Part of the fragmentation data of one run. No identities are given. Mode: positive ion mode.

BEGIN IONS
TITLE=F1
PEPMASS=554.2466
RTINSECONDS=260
84.0835 15
86.0958 16
102.0565 17
104.1334 14
119.0836 14
129.0995 25
133.0341 18
169.1388 17
182.0518 15
201.1161 16
221.1295 21
229.1562 18
232.1080 14
237.1074 18
260.9700 15
396.2055 21
426.2317 20
518.2231 24
534.1913 17
536.2323 19
539.2339 17
554.2434 100
END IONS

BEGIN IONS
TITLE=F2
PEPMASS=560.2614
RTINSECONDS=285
84.0889 18
93.0336 16
129.1014 36
147.0474 16
155.9426 15
160.0981 14
201.1271 15
202.0811 17
217.1362 17
221.1293 22
226.1561 14
231.1095 14
233.1234 14
284.1101 18
288.1315 25
319.2456 21
418.2376 16
462.2668 17
484.2657 14
557.2822 18
558.2350 24
560.2632 100
END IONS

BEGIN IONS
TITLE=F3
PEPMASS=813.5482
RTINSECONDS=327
84.0815 12
133.1141 12
197.1270 11
229.1612 13
260.1929 13
340.2191 11
343.2581 11
353.2530 29
355.2310 11
371.2572 23
373.2748 15
389.2682 57
390.2707 29
407.2776 100
407.3311 14
408.2805 26
416.1787 11
429.2633 18
470.7392 13
724.6784 12
732.0066 12
735.9541 11
END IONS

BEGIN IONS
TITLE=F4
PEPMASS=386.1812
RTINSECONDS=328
91.0520 5
95.0808 5
96.0973 5
113.9108 5
123.0817 5
143.0825 5
145.1019 12
145.1228 5
172.0411 6
185.1317 9
201.1354 5
203.1902 5
210.1340 5
217.1570 13
218.1630 6
233.1905 100
234.1950 8
252.1839 5
322.3080 5
331.0167 5
346.1441 5
353.2434 6
END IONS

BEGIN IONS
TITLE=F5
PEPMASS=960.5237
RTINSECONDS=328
159.0358 15
163.0616 28
189.1625 22
203.1812 26
221.1911 23
321.0778 18
335.2762 17
362.1388 16
406.3666 32
423.3622 100
424.3622 22
425.3672 19
429.2686 16
441.3738 79
442.3756 42
443.3835 28
554.3299 16
599.3868 48
600.4003 21
618.4050 17
765.0985 16
905.0638 20
END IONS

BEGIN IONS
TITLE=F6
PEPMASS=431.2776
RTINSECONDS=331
79.0536 9
83.0531 9
105.0726 10
107.1386 8
109.1043 11
147.1126 9
163.1103 7
178.0666 9
179.1106 11
187.1480 7
217.1861 11
226.1413 9
241.1927 8
262.1819 8
265.1903 7
327.0832 9
349.1950 8
355.2763 9
357.2760 8
373.2964 8
429.2594 13
431.2766 100
END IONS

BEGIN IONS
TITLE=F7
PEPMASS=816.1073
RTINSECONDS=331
355.2638 25
356.2646 7
373.2735 100
374.2770 26
391.2818 10
782.5608 4
799.5723 7
END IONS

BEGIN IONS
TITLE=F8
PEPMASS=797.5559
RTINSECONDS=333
337.2515 6
353.2483 7
355.2635 100
356.2669 26
373.2732 78
374.2749 19
375.2781 5
389.2681 14
390.2714 5
END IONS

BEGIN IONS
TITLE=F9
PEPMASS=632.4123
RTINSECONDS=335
337.2494 9
355.2616 100
356.2669 21
357.2700 6
373.2726 31
374.2764 11
375.2758 5
419.2592 6
428.2686 17
429.2801 6
431.2762 12
437.2756 6
447.2370 5
465.2479 14
END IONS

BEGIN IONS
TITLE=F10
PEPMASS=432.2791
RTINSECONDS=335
95.0828 6
117.0703 6
119.0921 6
172.2107 8
175.1500 6
214.1615 7
241.1925 6
249.1949 6
255.2086 6
281.2290 6
335.1563 6
349.1575 6
355.2626 7
395.2123 8
411.2127 6
413.2615 9
414.2206 6
415.2124 12
416.2208 6
426.7441 6
427.1926 9
432.2809 100
END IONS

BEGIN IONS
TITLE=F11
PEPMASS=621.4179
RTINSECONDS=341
48.9091 10
104.0643 10
124.0807 10
140.0647 9
171.1143 10
258.8705 10
300.2897 9
302.1527 9
328.1192 10
355.7520 9
383.1892 10
406.8641 9
412.1498 10
461.2050 10
491.3254 10
507.2531 10
540.0028 10
561.0386 11
577.0374 10
597.0824 10
608.2574 10
621.4164 100
END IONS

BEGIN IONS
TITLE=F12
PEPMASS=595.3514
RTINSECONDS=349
61.8862 10
112.0896 11
129.1063 10
157.1442 11
180.1019 100
181.1020 18
181.1384 18
188.0685 12
189.0703 11
205.0973 21
245.1577 11
266.0005 11
269.1578 11
285.0764 11
303.1707 34
304.1739 15
319.2542 11
428.1835 11
469.9040 11
505.2099 13
524.2455 10
573.2779 10
END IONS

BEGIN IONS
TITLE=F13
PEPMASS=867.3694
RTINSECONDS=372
438.1964 6
453.1673 100
454.1714 35
454.2235 5
455.1644 17
END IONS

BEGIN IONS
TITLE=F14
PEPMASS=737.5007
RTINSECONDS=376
86.0949 10
104.1089 9
130.1086 7
151.0126 8
169.1309 8
219.1061 11
222.8919 7
232.0139 9
232.2441 11
253.1235 8
342.7282 8
343.1332 8
346.0742 7
359.9862 8
405.1458 10
470.2958 9
486.9730 8
505.1555 9
543.8732 8
557.3580 8
602.0179 9
737.5040 100
END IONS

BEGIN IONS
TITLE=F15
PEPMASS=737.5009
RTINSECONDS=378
187.1480 12
257.1529 12
260.1068 13
269.9637 17
271.1644 13
287.0463 15
315.1859 12
317.1795 14
318.2952 12
319.1793 13
319.2042 15
321.1997 12
333.0856 13
347.1847 12
357.2610 13
358.2762 13
369.2785 13
384.1668 12
437.1888 16
511.6729 15
721.3923 13
737.4987 100
END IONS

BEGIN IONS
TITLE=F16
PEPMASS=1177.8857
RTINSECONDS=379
135.1242 7
215.1813 7
309.7048 6
330.2729 6
339.2657 9
357.2797 100
358.2823 37
375.2888 62
376.2931 6
393.2982 11
564.3043 10
566.3159 6
568.7595 6
572.7391 6
614.1607 6
656.3354 6
688.3000 6
749.5745 12
750.5731 8
785.5891 38
786.5972 15
967.1112 6
END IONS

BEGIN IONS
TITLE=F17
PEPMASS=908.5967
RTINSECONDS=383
104.1064 12
415.2845 9
457.2298 11
513.2955 5
516.3054 100
516.3856 4
517.3077 32
518.3075 8
END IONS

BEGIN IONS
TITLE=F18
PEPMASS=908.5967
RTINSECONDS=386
84.0815 11
156.0766 12
159.1135 10
326.1380 13
337.2703 11
415.2824 39
457.2293 20
477.1179 10
482.3120 12
483.2729 13
513.2051 12
513.2515 18
515.3389 13
516.3063 100
517.3099 34
518.3171 19
532.2579 10
574.1183 11
625.1692 13
677.8558 13
711.4364 11
889.8194 11
END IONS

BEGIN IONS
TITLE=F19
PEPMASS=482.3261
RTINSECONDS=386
95.0867 15
98.9841 16
105.1112 17
124.9978 13
150.1295 12
154.9413 14
165.1628 12
183.0936 15
184.0731 100
185.0772 13
209.1066 14
210.0880 12
237.0887 13
290.9354 13
304.0713 12
311.2557 12
325.1838 15
326.1595 16
338.2728 36
358.2795 12
369.1099 12
387.1541 13
END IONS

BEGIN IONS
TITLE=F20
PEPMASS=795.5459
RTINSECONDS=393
120.0882 14
183.9722 14
184.0735 52
337.2697 17
403.2009 15
438.3254 14
467.8731 14
471.1553 13
473.2050 28
483.2345 13
491.0450 15
503.2379 13
516.2273 13
517.2266 13
524.2737 16
542.3163 19
566.3151 19
568.3254 14
590.3142 14
620.0430 13
620.8452 18
795.5430 100
END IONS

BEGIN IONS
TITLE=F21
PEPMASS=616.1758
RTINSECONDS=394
100.0740 8
136.0731 8
177.0283 8
201.1216 8
206.1709 8
288.1957 8
313.2761 8
314.2689 8
315.2034 9
337.2597 7
339.1393 12
358.7089 8
423.7194 8
473.1970 9
502.4073 7
507.1950 10
546.7886 9
557.1597 34
558.1573 22
613.3276 7
614.1788 9
616.1756 100
END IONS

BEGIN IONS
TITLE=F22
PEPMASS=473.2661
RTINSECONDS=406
80.0552 7
120.9634 26
145.9968 8
175.1421 8
190.9633 10
207.1365 7
210.9732 13
228.9777 7
233.1688 7
240.2395 8
290.9413 9
313.2725 38
314.2736 10
326.9505 8
353.2660 9
364.9551 7
407.9994 7
415.2196 9
433.2317 100
434.2372 8
449.1984 10
467.2308 7
END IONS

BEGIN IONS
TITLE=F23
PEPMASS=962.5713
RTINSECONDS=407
313.2726 36
314.2776 4
393.2406 6
436.2804 21
437.2859 6
454.2918 100
455.2951 18
456.2989 10
496.3374 7
END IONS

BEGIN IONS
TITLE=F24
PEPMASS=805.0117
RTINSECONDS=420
104.1092 35
194.9985 12
251.1484 15
411.0019 12
413.2092 13
439.3166 13
473.2374 13
485.2628 19
486.2712 10
507.2667 10
508.2504 10
529.2513 15
532.3193 11
541.2775 15
544.3412 100
545.3420 17
545.4213 11
546.3501 18
547.3502 17
758.5345 11
789.3189 11
802.5153 14
END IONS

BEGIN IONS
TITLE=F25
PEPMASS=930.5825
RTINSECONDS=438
148.0329 7
218.1778 5
235.7659 7
294.2174 7
310.3000 8
337.2747 14
339.2821 9
341.3058 100
342.3109 29
342.3550 5
343.3070 5
365.1423 6
464.3122 5
471.2553 7
472.2509 6
482.2611 5
482.3234 27
483.3308 8
507.2005 5
537.3817 9
541.2167 5
613.2156 5
END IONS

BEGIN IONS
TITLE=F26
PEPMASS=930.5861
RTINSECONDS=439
95.0888 9
165.8946 9
216.0687 8
302.1082 9
305.8652 9
318.8742 10
337.2795 16
341.3058 100
342.3068 41
373.1969 8
462.2608 8
469.2621 9
471.2413 7
473.2710 7
482.3291 14
493.2314 10
495.1316 8
504.2993 8
506.3141 7
526.2753 7
537.4078 10
588.3721 7
END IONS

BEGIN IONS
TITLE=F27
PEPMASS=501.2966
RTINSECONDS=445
120.9678 4
195.0122 5
327.2867 5
341.3041 11
443.2533 26
461.2621 100
461.3263 7
462.2682 6
477.2246 6
495.2343 5
END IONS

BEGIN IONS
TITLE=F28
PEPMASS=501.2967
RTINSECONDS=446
120.9636 5
164.0078 4
180.8653 4
328.2866 5
341.2999 12
342.3055 5
443.2536 13
461.2635 100
462.2674 12
END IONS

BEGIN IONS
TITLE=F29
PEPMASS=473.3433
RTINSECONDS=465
136.9229 7
145.1012 10
161.1359 8
164.9329 6
169.0299 9
177.0704 8
182.9833 9
195.1809 9
203.1817 8
211.1553 8
230.1402 8
249.1509 6
259.0910 6
281.1956 7
291.1693 6
343.2212 6
349.2726 6
377.2622 7
387.1994 8
387.2542 6
415.2951 9
473.3430 100
END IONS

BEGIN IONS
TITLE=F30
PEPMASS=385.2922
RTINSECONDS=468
111.0795 4
149.0988 7
153.0470 4
157.1042 5
173.1304 4
181.9498 4
193.8533 5
212.0203 5
229.7638 6
237.1105 6
267.1687 5
268.2322 4
310.3206 5
323.7306 4
324.3265 27
325.3281 9
327.0781 6
342.1290 6
345.1321 6
362.2228 4
362.9457 4
385.2920 100
END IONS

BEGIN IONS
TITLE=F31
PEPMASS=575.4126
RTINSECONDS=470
91.0522 10
104.1096 11
161.0252 15
183.0348 13
184.0729 21
204.1467 13
209.0869 10
241.9159 10
244.2030 11
264.1653 11
284.2445 12
295.2033 10
297.2357 12
297.2664 11
301.1830 10
341.3048 16
352.2517 12
435.2959 11
457.2525 12
459.3164 13
573.3384 11
575.4140 100
END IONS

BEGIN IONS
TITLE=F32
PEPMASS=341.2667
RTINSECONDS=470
95.0598 12
96.0761 11
107.0565 14
107.0853 10
109.1024 10
163.0750 8
180.0806 15
187.1537 10
189.1633 10
227.1741 9
233.1057 8
240.2401 15
240.2709 19
245.1857 11
261.0730 9
264.2786 16
296.2932 15
298.2573 11
307.2679 10
311.1970 9
339.1393 11
341.2682 100
END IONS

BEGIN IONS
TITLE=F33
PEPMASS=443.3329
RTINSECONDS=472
87.0419 9
109.0275 8
113.0026 11
123.0820 10
136.0745 18
137.0302 8
147.1295 7
164.9358 11
191.1724 7
194.1219 8
205.0849 8
234.1081 8
242.1786 10
251.1617 10
269.1446 13
271.2423 12
280.1637 7
313.2761 7
314.1211 7
327.0690 8
342.2246 7
443.3331 100
END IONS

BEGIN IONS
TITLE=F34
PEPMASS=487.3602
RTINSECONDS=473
115.0361 7
121.1030 8
132.1049 10
198.7718 9
201.1668 10
211.0691 8
211.9624 9
231.2094 8
242.2869 10
317.1831 8
321.2318 8
343.2108 8
350.2770 8
355.1901 9
356.1311 9
415.2189 8
427.2459 9
438.1954 8
450.0927 9
457.3374 9
484.2662 8
487.3625 100
END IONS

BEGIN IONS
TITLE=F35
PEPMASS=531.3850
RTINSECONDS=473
57.0867 10
72.9580 11
89.0048 10
91.0028 12
115.0230 9
117.0898 9
143.0155 23
143.9806 8
144.0161 10
154.1260 10
176.9940 10
182.8249 8
199.0241 9
219.0209 10
233.1145 10
276.1224 8
293.2153 10
301.1447 9
321.2459 10
355.1488 8
356.3223 8
531.3871 100
END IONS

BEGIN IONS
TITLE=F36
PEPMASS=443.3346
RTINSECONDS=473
84.0415 14
112.9963 11
119.0467 9
119.1074 16
128.9887 9
134.1138 9
136.0731 13
142.9441 9
143.0114 9
145.0153 10
153.1527 9
169.0353 11
173.1322 10
182.0812 10
184.0688 15
203.1735 12
205.0906 13
221.9282 11
257.2517 9
325.2308 9
343.1297 11
443.3350 100
END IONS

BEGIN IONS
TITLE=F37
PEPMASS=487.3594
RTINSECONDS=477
76.9538 15
105.0359 14
123.0422 12
159.0761 12
164.9280 15
168.9578 11
215.1295 13
264.1586 11
270.2021 11
272.0908 12
313.2669 13
329.2186 15
366.1679 11
369.2249 14
376.7726 14
425.2716 17
428.2324 11
438.2243 11
475.2229 11
484.2586 14
485.3865 11
487.3615 100
END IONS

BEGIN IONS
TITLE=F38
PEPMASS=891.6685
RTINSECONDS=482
377.2657 5
537.3929 100
538.4000 41
539.4022 18
END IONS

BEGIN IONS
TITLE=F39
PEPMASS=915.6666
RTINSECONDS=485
178.9405 6
221.0379 6
258.1038 5
269.7189 6
401.2671 5
401.6727 7
402.2659 8
419.3079 5
429.2287 5
444.1451 6
457.8775 5
460.1815 6
520.0889 6
533.3370 5
537.3939 100
538.3994 43
538.4634 5
539.3917 26
540.1945 5
560.2861 6
671.2023 5
726.5504 5
END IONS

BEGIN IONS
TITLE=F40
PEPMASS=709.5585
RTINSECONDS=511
184.0723 14
185.0767 6
186.0774 4
351.2525 10
353.2652 100
354.2695 17
355.2732 4
378.3058 4
379.2818 77
379.3257 5
380.2823 19
381.2881 5
END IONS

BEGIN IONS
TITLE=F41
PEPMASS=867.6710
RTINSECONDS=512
294.9061 4
305.9866 5
328.0547 6
329.0311 6
337.2817 4
373.2099 5
379.2786 13
415.2107 5
440.1448 5
461.3241 5
475.1753 5
513.1938 5
515.4073 5
537.3940 100
537.5087 5
538.1864 4
538.3970 14
539.3922 18
540.8090 6
555.2860 6
726.5536 5
807.4473 4
END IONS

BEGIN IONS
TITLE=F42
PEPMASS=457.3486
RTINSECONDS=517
98.1071 3
103.0387 3
121.1203 4
129.0654 3
133.0477 4
133.1050 4
137.0556 4
149.0112 3
152.0844 4
165.0888 7
184.1280 4
195.0950 5
245.2257 3
307.8843 4
343.2141 5
368.2131 3
372.9429 4
403.2274 4
442.1694 3
451.8525 3
452.9983 4
457.3489 100
END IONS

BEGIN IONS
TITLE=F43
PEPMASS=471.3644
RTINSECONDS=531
109.1001 14
112.9997 13
129.0541 9
137.0254 11
144.0831 10
150.0906 11
150.1344 11
177.0865 9
187.1479 9
202.0755 10
213.1069 12
248.0009 10
251.0468 9
265.0665 10
268.0139 10
283.1961 11
342.3162 12
354.1827 12
363.1669 12
419.2220 10
469.2873 11
471.3658 100
END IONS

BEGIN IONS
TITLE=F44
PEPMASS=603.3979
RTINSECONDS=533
105.0707 14
139.0790 14
185.0934 20
196.0990 13
205.0396 16
217.1190 14
223.1443 13
315.3875 14
322.2555 18
334.2007 15
389.2120 21
407.2098 23
409.2743 15
415.2720 20
431.2556 13
491.2699 17
542.3531 18
543.3823 50
543.4380 14
555.3544 16
585.3193 14
603.3984 100
END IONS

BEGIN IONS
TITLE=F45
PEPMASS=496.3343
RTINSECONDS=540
86.1006 88
179.0337 48
179.1171 96
184.0802 52
197.1358 51
219.0800 48
234.0960 48
257.0161 50
258.1806 47
263.1766 46
299.1917 58
320.3241 48
337.2491 54
355.3364 49
357.1478 54
373.2220 49
378.0396 50
411.3277 100
450.2912 48
462.0001 53
493.3146 48
496.3311 91
END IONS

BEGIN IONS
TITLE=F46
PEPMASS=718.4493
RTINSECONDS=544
125.0014 10
184.0734 64
206.1225 9
306.1641 10
335.1823 9
341.2912 9
366.3012 11
376.3407 12
377.3039 10
379.2737 10
405.1963 9
425.2268 11
537.3911 11
546.3005 16
547.2967 11
598.3973 11
606.3151 10
655.4187 10
658.4291 32
659.4294 9
716.4316 17
718.4489 100
END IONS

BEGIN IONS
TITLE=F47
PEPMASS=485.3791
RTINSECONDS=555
88.9811 10
122.1005 8
127.0205 12
151.0367 12
155.0128 11
171.0802 8
199.0263 12
209.0690 9
238.1179 9
255.2018 11
256.1554 9
279.1257 9
289.8138 8
321.2379 11
321.2736 9
372.0943 9
372.1710 9
373.2301 9
445.3133 9
447.1700 9
483.3701 11
485.3776 100
END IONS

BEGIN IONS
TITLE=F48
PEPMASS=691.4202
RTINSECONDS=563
100.0862 6
125.0006 5
184.0752 100
186.1274 5
215.1583 5
233.1606 5
314.2847 6
330.7758 5
349.1848 7
359.1995 5
380.2852 5
415.3049 5
440.3169 5
450.8405 5
491.3575 6
551.5108 9
552.5063 9
562.3690 5
615.2114 5
689.4924 5
689.5598 5
691.4214 22
END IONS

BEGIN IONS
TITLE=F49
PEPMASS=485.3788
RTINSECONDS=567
96.0818 9
107.0831 13
111.1151 11
113.0385 9
114.0871 10
226.0636 9
243.2253 11
255.0819 8
266.2921 10
275.1620 11
277.1672 13
305.2151 12
315.1823 8
352.2179 12
437.0350 9
443.2572 14
443.3451 8
444.2664 9
469.3952 13
471.2921 9
483.3347 14
485.3781 100
END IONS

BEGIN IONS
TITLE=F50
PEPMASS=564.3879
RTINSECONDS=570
79.0571 28
111.0920 20
192.1218 19
213.1564 22
219.9575 24
258.1370 45
270.2774 20
321.1997 21
322.1929 23
322.2194 21
366.4191 20
370.2548 37
392.2360 41
393.2482 22
406.4034 21
482.3792 53
483.3761 49
504.0217 24
504.3670 63
505.3745 26
522.3715 19
564.3879 100
END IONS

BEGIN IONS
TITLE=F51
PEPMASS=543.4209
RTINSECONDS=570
62.9667 8
82.9517 8
133.0662 8
138.0536 14
156.0644 26
157.0444 8
165.0506 14
167.0652 8
183.0631 12
185.0781 9
225.0665 9
240.1180 13
258.0846 11
258.1335 28
266.2906 15
287.0766 9
305.2812 8
370.2523 22
432.2320 10
482.3839 12
483.3772 12
543.4251 100
END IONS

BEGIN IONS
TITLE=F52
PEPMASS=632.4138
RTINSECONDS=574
99.0862 11
101.1008 10
124.0479 14
135.1218 10
137.1046 14
168.0651 10
180.1071 11
207.0968 11
212.1159 11
216.1388 14
224.1013 15
260.1293 13
266.1407 25
290.1402 12
308.1488 25
465.3172 10
570.4077 10
572.0302 10
572.3858 37
573.3942 33
630.4041 17
632.4108 100
END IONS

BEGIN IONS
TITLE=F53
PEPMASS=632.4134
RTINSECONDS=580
181.0481 13
203.0801 17
204.1357 15
205.1176 13
236.1779 20
248.1269 37
261.1755 15
266.1358 66
267.1482 26
275.0797 14
280.1582 13
293.1712 68
294.1745 14
294.1806 22
316.1113 16
378.1902 15
390.1709 15
400.2477 13
477.3179 20
572.3894 19
630.3967 19
632.4112 100
END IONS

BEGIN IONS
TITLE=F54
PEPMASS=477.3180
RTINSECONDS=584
83.0514 13
125.0594 15
126.0260 13
143.1448 13
149.1524 12
153.0497 22
175.1057 13
175.1452 12
197.1304 13
221.1179 14
271.1216 12
291.0752 12
311.2964 17
365.1940 32
366.2018 25
372.2339 16
415.3571 12
417.2918 14
429.3568 17
431.3535 12
475.3748 13
477.3190 100
END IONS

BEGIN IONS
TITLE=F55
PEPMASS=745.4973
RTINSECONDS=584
107.0873 10
175.1367 10
184.0768 16
222.1478 11
244.1535 11
277.1411 12
312.0287 11
379.2160 13
383.1667 15
406.2958 10
443.1993 11
625.4468 12
626.4656 13
663.4976 13
664.5005 23
665.4884 11
685.4744 68
686.4737 36
687.4707 14
688.4829 10
742.5093 11
745.4999 100
END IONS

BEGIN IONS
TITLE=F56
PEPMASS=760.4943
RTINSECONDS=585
113.9048 14
115.0767 15
135.9574 15
177.0233 14
183.0618 15
184.0727 62
209.0957 15
374.1924 15
379.2080 27
422.9553 15
425.2068 17
457.2274 20
478.3185 17
503.3398 15
551.4941 16
588.3607 18
757.4691 23
757.5165 29
758.0216 33
758.4863 45
758.5081 26
760.5007 100
END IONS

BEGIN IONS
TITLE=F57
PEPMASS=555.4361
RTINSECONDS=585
108.0419 12
179.1068 16
181.1207 18
197.0745 14
208.1322 18
213.9207 12
216.1027 19
216.1331 14
217.1055 16
234.1158 30
236.1279 100
237.1319 25
239.1291 13
252.1199 21
253.1303 19
254.1380 17
276.1201 13
317.1587 13
334.1267 17
446.2520 65
447.2567 23
553.3930 21
END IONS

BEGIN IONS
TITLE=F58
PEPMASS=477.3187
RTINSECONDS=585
109.1023 12
121.0133 13
125.0637 12
138.9403 11
153.0552 18
154.0669 12
154.1310 12
156.0719 13
180.9725 13
193.0425 11
208.1366 25
236.1276 14
243.1944 13
255.0884 16
323.1837 14
365.1996 32
366.1916 30
367.2112 13
434.3176 12
474.4003 12
475.3333 25
477.3175 100
END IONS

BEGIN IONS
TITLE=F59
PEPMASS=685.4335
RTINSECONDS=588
104.1071 17
184.0727 37
184.8872 20
196.0963 17
227.1277 16
241.0419 35
289.2231 16
291.2245 15
298.1619 17
313.0866 18
329.1723 21
339.9196 17
357.1526 17
374.2310 21
375.1929 21
385.1928 16
399.2784 20
475.3711 20
531.4388 16
535.8748 15
561.3950 16
685.4365 100
END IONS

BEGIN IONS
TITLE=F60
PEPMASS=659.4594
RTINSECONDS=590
87.0494 10
115.0936 9
124.0880 10
131.0332 12
177.0957 10
205.1333 9
223.1421 22
269.1509 17
353.2074 21
359.2439 10
399.2317 9
417.2689 11
439.2195 9
441.2090 9
495.2620 12
523.3124 10
547.3329 30
548.3311 17
551.3481 14
599.4311 21
602.5306 9
659.4577 100
END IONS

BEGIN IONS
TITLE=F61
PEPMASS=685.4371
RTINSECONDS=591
133.0845 11
148.9337 12
155.1395 11
184.0706 19
233.1206 11
251.1572 11
265.1062 12
289.2159 11
293.2058 12
295.0563 11
309.1311 13
361.3153 12
381.2786 17
419.3933 12
423.2900 18
508.0731 13
515.3171 12
553.4105 11
577.4551 17
637.4764 19
639.4659 17
685.4357 100
END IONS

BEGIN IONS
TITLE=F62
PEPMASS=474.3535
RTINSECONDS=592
128.1408 6
149.0222 6
155.0746 6
159.0832 7
171.0642 7
173.1011 6
178.1642 5
232.0959 8
265.2283 6
289.0865 5
316.9767 5
322.2290 6
362.2281 27
362.2956 6
363.2342 20
365.2032 5
396.1724 5
400.3377 5
413.2555 6
431.4168 5
471.3195 9
474.3518 100
END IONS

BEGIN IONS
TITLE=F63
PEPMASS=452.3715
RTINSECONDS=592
93.9752 5
107.0848 6
136.1139 4
137.1237 5
150.0910 12
155.0721 4
155.1036 7
164.1422 5
171.0034 5
182.1477 5
189.0130 19
210.1152 12
221.1110 5
300.9610 5
301.1409 31
302.1385 6
341.1651 4
400.3337 5
413.2642 100
413.3164 8
414.2698 13
415.2744 7
END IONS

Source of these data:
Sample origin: Mus musculus
Mass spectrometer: maXis
Genotype: specific pathogen free
Extract: ethanol-water (9:1)
Health: healthy
Sex: female
Method: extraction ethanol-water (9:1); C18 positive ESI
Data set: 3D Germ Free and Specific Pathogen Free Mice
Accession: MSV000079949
